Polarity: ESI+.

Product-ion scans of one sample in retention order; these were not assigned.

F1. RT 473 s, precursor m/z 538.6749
538.676 = 999 / 133.088 = 91 / 166.089 = 57 / 89.060 = 51 / 155.098 = 49 / 193.106 = 47 /
324.190 = 47 / 537.028 = 47 / 221.122 = 46 / 239.148 = 44 / 483.351 = 42 / 102.073 = 41 /
501.335 = 39 / 531.352 = 39

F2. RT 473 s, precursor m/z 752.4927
752.488 = 999 / 748.526 = 112 / 749.531 = 67 / 750.017 = 63 / 750.508 = 56 / 133.086 = 44 /
89.058 = 40 / 177.111 = 37 / 221.143 = 25 / 199.125 = 23 / 265.165 = 19 / 583.035 = 18 /
85.100 = 17 / 749.960 = 16

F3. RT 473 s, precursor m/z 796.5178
796.515 = 999 / 792.554 = 233 / 794.043 = 124 / 793.556 = 120 / 794.536 = 97 / 133.085 = 45 /
177.109 = 32 / 166.094 = 28 / 80.054 = 27 / 133.058 = 24 / 764.018 = 24 / 402.277 = 23 /
743.522 = 23 / 752.483 = 23

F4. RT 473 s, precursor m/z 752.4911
752.489 = 999 / 750.013 = 101 / 748.525 = 101 / 750.512 = 68 / 749.528 = 64 / 741.999 = 18 /
133.086 = 16 / 89.057 = 16 / 265.163 = 14 / 155.099 = 13 / 188.102 = 10 / 385.366 = 10 /
419.223 = 8 / 177.111 = 7

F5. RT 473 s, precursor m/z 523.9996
523.999 = 999 / 521.997 = 55 / 177.111 = 46 / 516.670 = 46 / 254.159 = 38 / 133.084 = 37 /
377.210 = 37 / 509.257 = 35 / 232.125 = 34 / 243.124 = 33 / 183.056 = 30 / 276.155 = 30 /
210.123 = 28 / 485.358 = 28

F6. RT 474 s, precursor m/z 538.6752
538.671 = 999 / 166.090 = 52 / 532.056 = 42 / 177.109 = 41 / 134.089 = 39 / 188.105 = 39 /
254.140 = 38 / 164.095 = 37 / 531.535 = 36 / 127.154 = 29 / 133.079 = 28 / 441.280 = 27 /
481.263 = 27 / 283.269 = 26

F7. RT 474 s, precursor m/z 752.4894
752.491 = 999 / 750.516 = 114 / 750.010 = 77 / 748.522 = 73 / 89.058 = 43 / 221.140 = 24 /
749.535 = 23 / 177.108 = 18 / 166.089 = 16 / 748.576 = 16 / 102.064 = 16 / 199.127 = 15 /
749.486 = 13 / 341.340 = 13

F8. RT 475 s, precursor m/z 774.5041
774.503 = 999 / 772.031 = 69 / 772.532 = 57 / 133.085 = 30 / 771.490 = 24 / 772.464 = 19 /
166.091 = 18 / 309.187 = 18 / 730.973 = 18 / 422.960 = 17 / 177.109 = 16 / 243.140 = 15 /
311.296 = 15 / 89.059 = 15

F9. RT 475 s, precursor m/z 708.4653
708.463 = 999 / 705.980 = 62 / 705.503 = 53 / 706.486 = 44 / 704.497 = 29 / 89.058 = 28 /
177.111 = 28 / 243.153 = 21 / 221.142 = 20 / 265.162 = 19 / 199.126 = 16 / 287.178 = 15 /
133.086 = 13 / 341.345 = 13

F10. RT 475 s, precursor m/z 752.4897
752.487 = 999 / 750.013 = 98 / 748.523 = 85 / 750.515 = 76 / 749.527 = 39 / 708.467 = 26 /
89.060 = 25 / 221.135 = 22 / 133.087 = 17 / 719.995 = 16 / 134.090 = 16 / 749.892 = 13 /
686.961 = 12 / 749.463 = 12

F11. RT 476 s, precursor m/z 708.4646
708.464 = 999 / 705.985 = 70 / 706.491 = 61 / 705.501 = 31 / 133.086 = 23 / 89.059 = 19 /
704.500 = 19 / 177.113 = 11 / 705.462 = 10 / 221.137 = 10 / 85.099 = 10 / 155.101 = 9 /
697.478 = 9 / 243.152 = 8

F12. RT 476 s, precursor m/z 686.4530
686.451 = 999 / 133.087 = 47 / 684.477 = 44 / 221.140 = 35 / 89.058 = 33 / 683.968 = 29 /
177.107 = 29 / 243.149 = 18 / 287.176 = 14 / 265.165 = 13 / 168.104 = 12 / 385.370 = 10 /
146.101 = 9 / 675.463 = 9

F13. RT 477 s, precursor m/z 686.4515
686.452 = 999 / 683.976 = 88 / 684.478 = 37 / 177.114 = 31 / 89.057 = 15 / 221.136 = 14 /
133.088 = 13 / 675.463 = 11 / 675.963 = 9 / 199.122 = 8 / 254.138 = 8 / 276.156 = 7 /
85.100 = 7 / 102.067 = 6

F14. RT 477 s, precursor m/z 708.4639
708.465 = 999 / 705.987 = 59 / 705.507 = 50 / 706.486 = 49 / 89.057 = 27 / 133.085 = 22 /
85.100 = 20 / 177.111 = 20 / 697.969 = 19 / 697.481 = 16 / 221.126 = 15 / 117.088 = 15 /
325.258 = 11 / 704.506 = 10

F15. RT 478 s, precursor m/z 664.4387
664.437 = 999 / 662.465 = 58 / 661.960 = 54 / 133.085 = 36 / 661.473 = 23 / 221.138 = 22 /
177.114 = 18 / 89.059 = 18 / 265.162 = 14 / 653.444 = 12 / 155.098 = 10 / 243.147 = 9 /
297.318 = 9 / 653.941 = 8

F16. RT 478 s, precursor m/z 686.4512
686.450 = 999 / 683.979 = 51 / 684.470 = 42 / 89.059 = 29 / 133.088 = 15 / 675.457 = 13 /
223.155 = 11 / 287.186 = 10 / 653.454 = 10 / 221.135 = 9 / 199.122 = 9 / 177.112 = 9 /
298.174 = 8 / 124.081 = 7

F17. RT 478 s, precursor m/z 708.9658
708.964 = 999 / 706.485 = 103 / 133.085 = 35 / 177.112 = 32 / 705.983 = 32 / 89.058 = 26 /
705.508 = 24 / 706.992 = 18 / 221.134 = 18 / 664.418 = 15 / 642.927 = 14 / 697.483 = 12 /
706.088 = 12 / 304.259 = 11

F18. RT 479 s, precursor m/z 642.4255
642.424 = 999 / 640.449 = 35 / 89.058 = 27 / 639.948 = 27 / 133.085 = 25 / 221.138 = 20 /
177.114 = 18 / 85.100 = 14 / 632.433 = 12 / 243.146 = 10 / 516.323 = 8 / 631.932 = 8 /
386.366 = 8 / 117.093 = 6

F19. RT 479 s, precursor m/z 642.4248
642.424 = 999 / 639.945 = 50 / 640.450 = 32 / 89.060 = 20 / 133.084 = 19 / 221.137 = 16 /
631.930 = 10 / 177.113 = 10 / 232.127 = 9 / 309.198 = 8 / 631.445 = 8 / 243.154 = 7 /
385.370 = 7 / 155.177 = 5

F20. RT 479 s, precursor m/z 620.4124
620.412 = 999 / 540.007 = 172 / 475.993 = 73 / 558.015 = 68 / 455.986 = 53 / 133.085 = 50 /
393.970 = 49 / 351.960 = 47 / 413.972 = 46 / 89.058 = 43 / 477.986 = 40 / 287.945 = 39 /
245.938 = 36 / 269.936 = 35

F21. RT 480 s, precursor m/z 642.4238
642.424 = 999 / 639.947 = 40 / 133.084 = 32 / 640.446 = 28 / 221.136 = 18 / 199.120 = 15 /
631.431 = 11 / 188.099 = 11 / 505.298 = 10 / 102.066 = 10 / 89.057 = 9 / 632.433 = 8 /
516.320 = 8 / 232.126 = 8

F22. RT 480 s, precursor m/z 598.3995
598.397 = 999 / 177.111 = 43 / 133.084 = 36 / 587.906 = 26 / 595.921 = 22 / 596.416 = 21 /
89.059 = 19 / 595.401 = 12 / 199.126 = 12 / 221.138 = 12 / 243.151 = 10 / 587.403 = 9 /
117.094 = 7 / 197.237 = 7

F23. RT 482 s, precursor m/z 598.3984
598.398 = 999 / 595.915 = 31 / 596.419 = 28 / 89.059 = 26 / 133.086 = 26 / 177.113 = 23 /
221.138 = 16 / 587.908 = 11 / 587.405 = 10 / 341.345 = 9 / 199.124 = 7 / 155.096 = 7 /
265.169 = 7 / 595.394 = 7

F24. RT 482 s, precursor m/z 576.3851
576.385 = 999 / 133.086 = 46 / 89.058 = 29 / 177.113 = 17 / 573.907 = 15 / 155.100 = 14 /
439.249 = 13 / 574.427 = 11 / 276.163 = 10 / 565.889 = 10 / 80.053 = 9 / 380.786 = 9 /
199.119 = 8 / 265.162 = 8

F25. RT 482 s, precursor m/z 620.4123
620.411 = 999 / 540.006 = 148 / 477.993 = 69 / 393.971 = 58 / 558.014 = 57 / 455.989 = 52 /
475.991 = 51 / 245.934 = 49 / 243.941 = 39 / 246.923 = 38 / 351.959 = 37 / 269.938 = 34 /
618.433 = 31 / 413.976 = 31

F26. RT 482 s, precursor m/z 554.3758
554.373 = 999 / 89.059 = 80 / 221.138 = 63 / 133.085 = 50 / 199.127 = 31 / 97.099 = 23 /
168.111 = 20 / 155.106 = 19 / 232.130 = 18 / 265.159 = 18 / 200.137 = 16 / 418.254 = 16 /
83.089 = 16 / 134.085 = 16

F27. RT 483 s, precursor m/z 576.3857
576.385 = 999 / 89.057 = 29 / 573.906 = 28 / 221.139 = 19 / 574.409 = 17 / 177.114 = 16 /
133.085 = 14 / 565.899 = 12 / 155.097 = 10 / 565.392 = 10 / 254.147 = 9 / 199.122 = 8 /
450.280 = 8 / 439.251 = 7

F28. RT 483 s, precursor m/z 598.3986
598.398 = 999 / 177.112 = 32 / 89.060 = 25 / 595.923 = 22 / 596.424 = 20 / 221.134 = 14 /
133.090 = 13 / 596.221 = 12 / 587.413 = 11 / 85.098 = 10 / 472.296 = 9 / 184.898 = 9 /
325.759 = 9 / 419.222 = 8

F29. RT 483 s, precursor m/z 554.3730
554.374 = 999 / 133.086 = 57 / 177.112 = 44 / 199.125 = 33 / 89.058 = 29 / 543.888 = 22 /
552.392 = 22 / 87.045 = 20 / 551.394 = 18 / 85.100 = 18 / 80.055 = 17 / 210.116 = 13 /
254.139 = 13 / 543.384 = 12

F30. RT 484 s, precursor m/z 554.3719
554.371 = 999 / 177.114 = 31 / 133.083 = 26 / 89.057 = 18 / 543.882 = 15 / 166.091 = 13 /
552.394 = 13 / 417.238 = 12 / 221.142 = 11 / 551.388 = 11 / 254.147 = 10 / 551.901 = 10 /
543.369 = 10 / 551.358 = 9

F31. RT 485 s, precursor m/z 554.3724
554.372 = 999 / 552.398 = 32 / 177.113 = 26 / 89.058 = 21 / 254.144 = 16 / 188.104 = 15 /
124.079 = 14 / 133.080 = 11 / 146.099 = 11 / 552.684 = 11 / 543.883 = 10 / 144.080 = 9 /
178.111 = 9 / 320.187 = 9

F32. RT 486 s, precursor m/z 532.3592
532.358 = 999 / 133.082 = 40 / 89.056 = 25 / 177.111 = 22 / 221.142 = 20 / 530.382 = 18 /
102.066 = 17 / 124.082 = 15 / 99.118 = 14 / 395.219 = 13 / 210.116 = 13 / 265.167 = 11 /
427.856 = 11 / 521.368 = 11

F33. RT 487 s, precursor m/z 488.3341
488.333 = 999 / 155.098 = 134 / 89.059 = 127 / 199.121 = 60 / 133.100 = 39 / 243.153 = 39 /
133.083 = 37 / 173.116 = 28 / 362.713 = 28 / 475.011 = 27 / 477.850 = 26 / 196.921 = 24 /
393.384 = 23 / 486.401 = 23

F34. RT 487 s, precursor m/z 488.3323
488.332 = 999 / 89.058 = 94 / 133.085 = 49 / 177.114 = 35 / 124.078 = 31 / 89.077 = 30 /
485.374 = 28 / 144.076 = 25 / 334.336 = 25 / 176.110 = 21 / 188.096 = 21 / 282.277 = 21 /
80.053 = 19 / 189.091 = 18

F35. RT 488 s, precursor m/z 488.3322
488.332 = 999 / 133.084 = 90 / 89.060 = 66 / 199.128 = 22 / 177.115 = 21 / 351.202 = 17 /
469.031 = 14 / 297.307 = 12 / 465.278 = 12 / 102.066 = 11 / 464.110 = 11 / 80.054 = 11 /
127.138 = 11 / 246.101 = 11

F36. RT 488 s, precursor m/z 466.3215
466.319 = 999 / 124.079 = 100 / 199.132 = 84 / 89.059 = 81 / 276.158 = 57 / 451.138 = 56 /
133.089 = 54 / 221.136 = 50 / 155.179 = 47 / 146.085 = 45 / 80.053 = 41 / 249.135 = 41 /
353.208 = 39 / 184.883 = 36

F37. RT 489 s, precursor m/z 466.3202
466.319 = 999 / 177.138 = 63 / 170.957 = 50 / 435.787 = 37 / 326.987 = 36 / 111.071 = 35 /
127.144 = 35 / 421.233 = 33 / 89.066 = 32 / 225.111 = 32 / 269.909 = 32 / 329.191 = 32 /
372.808 = 32 / 149.098 = 30

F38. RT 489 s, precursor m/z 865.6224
865.624 = 999 / 861.670 = 36 / 781.479 = 21 / 176.136 = 21 / 431.190 = 19 / 184.070 = 17 /
549.053 = 17 / 444.800 = 17 / 516.655 = 17 / 323.110 = 16 / 556.904 = 16 / 862.667 = 16 /
695.550 = 15 / 228.920 = 14

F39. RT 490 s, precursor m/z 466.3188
466.318 = 999 / 89.060 = 102 / 173.107 = 79 / 463.184 = 68 / 102.066 = 66 / 164.108 = 62 /
463.305 = 60 / 133.088 = 56 / 159.081 = 54 / 243.060 = 46 / 243.154 = 46 / 151.101 = 37 /
296.230 = 37 / 347.209 = 35

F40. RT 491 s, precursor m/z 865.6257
865.628 = 999 / 468.341 = 20 / 863.592 = 19 / 87.054 = 18 / 495.320 = 17 / 376.198 = 16 /
545.012 = 16 / 486.864 = 15 / 181.045 = 14 / 197.068 = 14 / 305.213 = 14 / 463.292 = 14 /
563.383 = 14 / 603.469 = 12

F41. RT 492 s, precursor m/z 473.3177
361.197 = 999 / 417.253 = 614 / 473.320 = 511 / 305.132 = 406 / 249.071 = 205 / 362.196 = 194 /
418.261 = 114 / 419.273 = 98 / 306.135 = 72 / 250.062 = 70 / 471.348 = 53 / 173.060 = 50 /
340.710 = 48 / 346.795 = 46

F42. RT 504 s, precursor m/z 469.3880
469.384 = 999 / 467.538 = 109 / 229.123 = 56 / 466.517 = 37 / 162.892 = 35 / 165.088 = 30 /
411.129 = 30 / 125.089 = 26 / 266.923 = 26 / 351.803 = 26 / 352.083 = 26 / 419.403 = 24 /
466.552 = 24 / 284.895 = 22

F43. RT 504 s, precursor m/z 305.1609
305.158 = 999 / 167.987 = 102 / 280.902 = 84 / 162.914 = 73 / 239.214 = 65 / 79.055 = 48 /
218.865 = 48 / 303.144 = 48 / 284.213 = 42 / 246.167 = 40 / 272.185 = 38 / 185.886 = 36 /
107.967 = 33 / 210.075 = 33

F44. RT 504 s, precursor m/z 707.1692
707.170 = 999 / 373.090 = 134 / 447.108 = 71 / 227.174 = 67 / 371.102 = 60 / 217.112 = 59 /
115.082 = 57 / 225.042 = 55 / 234.234 = 54 / 355.987 = 52 / 573.741 = 52 / 284.807 = 49 /
226.050 = 45 / 233.082 = 45

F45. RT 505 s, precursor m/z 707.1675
707.165 = 999 / 373.101 = 113 / 371.829 = 73 / 390.119 = 63 / 301.060 = 57 / 257.145 = 53 /
705.506 = 53 / 171.126 = 51 / 285.013 = 49 / 554.392 = 49 / 287.004 = 45 / 333.175 = 45 /
400.715 = 45 / 276.990 = 44

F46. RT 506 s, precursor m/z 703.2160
355.063 = 999 / 445.139 = 999 / 446.117 = 888 / 359.030 = 870 / 299.059 = 851 / 371.101 = 851 /
269.014 = 666 / 429.094 = 611 / 285.813 = 555 / 373.096 = 555 / 383.253 = 555 / 663.440 = 500 /
164.903 = 481 / 548.749 = 444

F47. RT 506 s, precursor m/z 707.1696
707.170 = 999 / 225.056 = 103 / 285.006 = 86 / 373.098 = 84 / 372.099 = 69 / 148.937 = 67 /
430.101 = 62 / 307.149 = 56 / 223.062 = 54 / 119.081 = 47 / 203.047 = 45 / 222.143 = 45 /
251.120 = 45 / 241.880 = 41

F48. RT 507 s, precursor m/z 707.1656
707.170 = 999 / 373.101 = 116 / 606.574 = 105 / 285.008 = 102 / 297.089 = 98 / 302.064 = 87 /
371.104 = 60 / 437.249 = 58 / 90.975 = 56 / 168.058 = 56 / 381.178 = 56 / 703.549 = 56 /
704.478 = 53 / 80.947 = 51

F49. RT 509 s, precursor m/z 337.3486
337.346 = 999 / 321.320 = 547 / 114.096 = 396 / 189.089 = 349 / 322.320 = 330 / 125.135 = 283 /
237.097 = 273 / 141.125 = 264 / 121.066 = 254 / 97.100 = 236 / 240.225 = 236 / 127.121 = 198 /
278.119 = 198 / 219.866 = 170

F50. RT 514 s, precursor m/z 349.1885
349.184 = 999 / 179.084 = 61 / 347.149 = 61 / 320.096 = 56 / 320.176 = 51 / 282.895 = 48 /
271.166 = 43 / 291.139 = 40

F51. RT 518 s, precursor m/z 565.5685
565.569 = 999 / 310.312 = 290 / 282.278 = 264 / 300.307 = 184 / 283.276 = 152 / 309.328 = 112 /
227.133 = 103 / 299.319 = 95 / 116.069 = 80 / 310.340 = 77 / 393.231 = 77 / 204.147 = 75 /
281.292 = 66 / 295.291 = 66

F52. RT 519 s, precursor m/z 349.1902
184.892 = 999 / 133.084 = 806 / 347.254 = 806 / 304.194 = 742 / 242.168 = 613 / 249.148 = 613 /
201.927 = 580 / 233.115 = 516

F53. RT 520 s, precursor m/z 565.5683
565.571 = 999 / 282.281 = 853 / 310.310 = 777 / 299.304 = 285 / 311.312 = 282 / 281.293 = 186 /
283.279 = 152 / 327.359 = 89 / 247.821 = 86 / 563.371 = 84 / 563.435 = 73 / 443.347 = 68 /
413.033 = 65 / 554.867 = 63

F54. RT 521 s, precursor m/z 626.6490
623.034 = 999 / 624.036 = 386 / 190.903 = 127 / 540.999 = 119 / 542.008 = 103 / 291.938 = 98 /
245.937 = 89 / 246.929 = 86 / 559.021 = 72 / 415.986 = 57 / 248.918 = 50 / 288.949 = 47 /
393.971 = 46 / 413.983 = 45

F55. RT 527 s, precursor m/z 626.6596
623.029 = 999 / 624.031 = 358 / 541.010 = 171 / 190.908 = 97 / 559.011 = 83 / 208.913 = 82 /
393.971 = 80 / 478.987 = 77 / 248.917 = 73 / 184.881 = 67 / 292.935 = 67 / 247.921 = 65 /
414.982 = 65 / 353.953 = 62

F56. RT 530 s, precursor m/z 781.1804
781.181 = 999 / 700.448 = 93 / 285.820 = 90 / 447.110 = 90 / 565.887 = 90 / 426.811 = 87 /
259.911 = 78 / 288.012 = 78 / 400.740 = 78 / 223.079 = 72 / 225.053 = 72 / 428.192 = 72 /
269.113 = 69 / 340.765 = 63

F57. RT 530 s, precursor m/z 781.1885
781.182 = 999 / 372.095 = 95 / 614.732 = 67 / 226.047 = 65 / 299.063 = 65 / 356.079 = 63 /
371.100 = 57 / 178.019 = 52 / 151.144 = 50 / 207.034 = 50 / 297.081 = 46 / 534.669 = 46 /
778.500 = 46 / 779.587 = 46

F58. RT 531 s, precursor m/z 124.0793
81.070 = 999 / 115.962 = 571

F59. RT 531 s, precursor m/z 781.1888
781.179 = 999 / 355.069 = 220 / 552.734 = 200 / 286.023 = 193 / 357.063 = 142 / 203.056 = 115 /
373.094 = 108 / 356.065 = 105 / 569.189 = 102 / 609.277 = 98 / 355.113 = 95 / 250.009 = 91 /
430.089 = 88 / 344.985 = 85

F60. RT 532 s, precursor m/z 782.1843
782.193 = 999 / 373.114 = 241 / 780.210 = 169 / 358.827 = 164 / 339.177 = 159 / 244.010 = 155 /
603.582 = 150 / 521.118 = 130 / 213.023 = 125 / 358.059 = 125 / 431.004 = 125 / 150.105 = 121 /
449.333 = 116 / 462.335 = 111

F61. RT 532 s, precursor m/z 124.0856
124.085 = 999 / 83.062 = 47 / 107.060 = 11 / 116.972 = 11

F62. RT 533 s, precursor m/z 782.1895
782.186 = 999 / 349.157 = 246 / 184.888 = 224 / 282.098 = 216 / 517.011 = 209 / 447.094 = 201 /
447.176 = 186 / 86.095 = 179 / 371.099 = 179 / 597.316 = 179 / 512.338 = 171 / 128.078 = 164 /
279.125 = 164 / 339.189 = 164

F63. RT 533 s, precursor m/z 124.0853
124.086 = 999 / 83.058 = 42 / 107.056 = 18 / 109.086 = 12

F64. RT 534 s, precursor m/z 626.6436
623.032 = 999 / 624.033 = 258 / 190.903 = 138 / 478.000 = 80 / 246.925 = 63 / 250.914 = 55 /
476.999 = 49 / 353.965 = 47 / 269.940 = 46 / 541.014 = 46 / 478.985 = 45 / 393.979 = 44 /
625.033 = 42 / 559.999 = 41

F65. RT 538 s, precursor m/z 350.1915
350.194 = 999 / 348.162 = 659 / 85.065 = 539 / 283.820 = 340

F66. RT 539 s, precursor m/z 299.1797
162.913 = 999 / 95.091 = 815 / 184.896 = 631 / 110.105 = 605 / 169.001 = 605 / 252.882 = 552 /
297.282 = 552 / 195.135 = 526

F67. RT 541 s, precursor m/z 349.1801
349.184 = 999 / 113.056 = 78 / 140.909 = 78 / 289.107 = 72 / 330.240 = 66 / 119.952 = 64 /
239.902 = 61 / 306.975 = 55 / 310.083 = 55 / 347.170 = 55 / 347.204 = 49 / 154.988 = 46

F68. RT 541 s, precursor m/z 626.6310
623.030 = 999 / 624.034 = 222 / 541.006 = 134 / 190.901 = 124 / 245.941 = 85 / 184.884 = 80 /
542.004 = 62 / 624.414 = 62 / 246.923 = 61 / 477.001 = 57 / 414.987 = 55 / 208.912 = 53 /
171.936 = 52 / 289.947 = 52

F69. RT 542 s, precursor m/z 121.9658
121.967 = 999 / 108.946 = 327

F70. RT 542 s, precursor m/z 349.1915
347.210 = 999 / 133.974 = 928 / 127.109 = 857 / 239.148 = 857 / 324.924 = 785 / 83.049 = 750 /
184.901 = 750 / 160.910 = 642 / 185.884 = 571 / 261.129 = 571

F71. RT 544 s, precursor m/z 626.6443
623.031 = 999 / 624.036 = 490 / 190.902 = 277 / 245.938 = 140 / 208.914 = 127 / 247.937 = 127 /
559.017 = 119 / 541.007 = 118 / 625.045 = 90 / 477.992 = 88 / 191.900 = 84 / 287.953 = 73 /
229.984 = 68 / 503.331 = 64

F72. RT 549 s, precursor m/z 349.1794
349.182 = 999 / 347.171 = 109 / 219.991 = 65 / 282.846 = 47 / 195.084 = 42 / 268.060 = 40 /
307.194 = 40 / 211.894 = 38 / 184.983 = 34

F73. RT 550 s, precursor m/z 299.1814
299.185 = 999 / 252.872 = 108 / 82.943 = 72 / 110.096 = 72 / 165.122 = 66 / 256.255 = 66 /
255.112 = 55 / 283.169 = 53 / 257.152 = 47 / 184.872 = 44

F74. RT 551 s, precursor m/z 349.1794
349.182 = 999 / 215.062 = 59 / 184.889 = 48 / 198.096 = 46 / 347.179 = 44 / 265.132 = 37 /
331.253 = 37

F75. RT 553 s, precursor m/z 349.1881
347.174 = 999 / 347.211 = 363 / 181.958 = 272 / 329.107 = 259 / 133.975 = 233

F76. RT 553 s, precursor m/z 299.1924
233.220 = 999 / 182.086 = 934 / 282.985 = 902 / 95.061 = 838 / 253.172 = 838 / 281.139 = 838 /
134.088 = 773 / 245.174 = 741 / 273.165 = 677 / 184.872 = 644 / 283.174 = 644 / 221.221 = 580 /
198.146 = 548 / 254.144 = 548

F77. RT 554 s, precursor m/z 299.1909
184.890 = 999 / 209.115 = 490 / 129.987 = 472 / 230.997 = 436 / 283.176 = 436 / 216.157 = 400 /
132.986 = 363 / 97.099 = 291 / 271.127 = 291

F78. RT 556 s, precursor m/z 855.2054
855.202 = 999 / 299.061 = 164 / 355.071 = 105 / 208.911 = 98 / 373.070 = 92 / 371.100 = 83 /
225.039 = 75 / 224.073 = 70 / 284.810 = 70 / 286.998 = 70 / 445.127 = 70 / 306.068 = 66 /
374.101 = 66 / 683.083 = 62

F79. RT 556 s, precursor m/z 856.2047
856.205 = 999 / 356.815 = 84 / 800.878 = 79 / 226.068 = 74 / 200.024 = 72 / 218.106 = 69 /
352.962 = 69 / 687.904 = 69 / 343.778 = 66 / 355.071 = 66 / 372.117 = 66 / 532.680 = 66 /
680.010 = 66 / 371.024 = 61

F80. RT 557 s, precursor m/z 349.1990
247.096 = 999 / 309.035 = 930 / 124.079 = 792 / 215.143 = 758 / 107.966 = 723 / 193.094 = 723 /
247.886 = 723 / 308.135 = 654 / 311.253 = 654 / 149.098 = 585

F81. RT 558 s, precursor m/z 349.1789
349.182 = 999 / 179.098 = 49 / 335.069 = 47 / 151.100 = 45 / 235.088 = 42 / 148.046 = 39 /
347.240 = 36 / 248.140 = 32 / 187.057 = 31 / 257.910 = 31 / 347.198 = 29 / 330.198 = 28 /
347.134 = 28

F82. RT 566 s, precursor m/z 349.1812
349.186 = 999 / 347.178 = 119 / 133.976 = 41 / 347.251 = 40 / 183.063 = 38 / 224.113 = 33 /
346.990 = 33

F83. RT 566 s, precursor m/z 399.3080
399.312 = 999 / 131.083 = 115 / 194.092 = 95 / 133.976 = 91 / 115.963 = 85 / 107.967 = 78 /
343.218 = 78 / 112.008 = 75 / 189.008 = 75 / 203.044 = 71 / 337.188 = 71 / 352.793 = 68 /
340.822 = 64 / 309.216 = 61

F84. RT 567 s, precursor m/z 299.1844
299.180 = 999 / 251.908 = 86 / 243.825 = 61 / 238.867 = 53 / 254.182 = 43 / 90.975 = 40

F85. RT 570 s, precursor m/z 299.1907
265.224 = 999 / 252.885 = 934 / 138.055 = 902 / 297.240 = 902 / 253.178 = 870 / 98.059 = 838 /
283.161 = 838 / 253.207 = 774 / 296.914 = 774 / 205.005 = 580 / 297.087 = 516

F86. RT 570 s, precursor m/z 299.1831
299.184 = 999 / 125.092 = 59 / 251.140 = 51 / 133.105 = 48

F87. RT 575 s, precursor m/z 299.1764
253.185 = 999 / 220.070 = 344 / 237.129 = 322 / 197.075 = 236 / 90.978 = 226 / 268.137 = 204 /
258.923 = 183

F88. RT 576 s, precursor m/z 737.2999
569.380 = 999 / 570.388 = 433 / 340.913 = 112 / 569.316 = 100 / 567.055 = 96 / 567.262 = 96 /
457.249 = 90 / 587.078 = 90 / 574.293 = 87 / 693.855 = 87 / 475.274 = 84 / 611.444 = 75 /
190.912 = 72 / 213.011 = 72

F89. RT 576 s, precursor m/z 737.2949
569.380 = 999 / 570.385 = 630 / 571.390 = 223 / 498.291 = 102 / 402.896 = 87 / 347.139 = 81 /
277.109 = 78 / 317.162 = 74 / 237.035 = 68 / 473.402 = 65 / 610.421 = 65 / 336.072 = 62 /
248.860 = 59 / 289.100 = 59

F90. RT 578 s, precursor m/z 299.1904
283.182 = 999 / 162.994 = 575 / 254.175 = 545 / 256.144 = 545 / 257.194 = 515

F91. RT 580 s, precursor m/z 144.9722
121.965 = 999 / 131.960 = 217 / 102.067 = 86 / 123.965 = 76 / 103.954 = 67 / 121.945 = 67 /
132.969 = 65 / 116.972 = 45 / 122.965 = 43 / 118.965 = 33
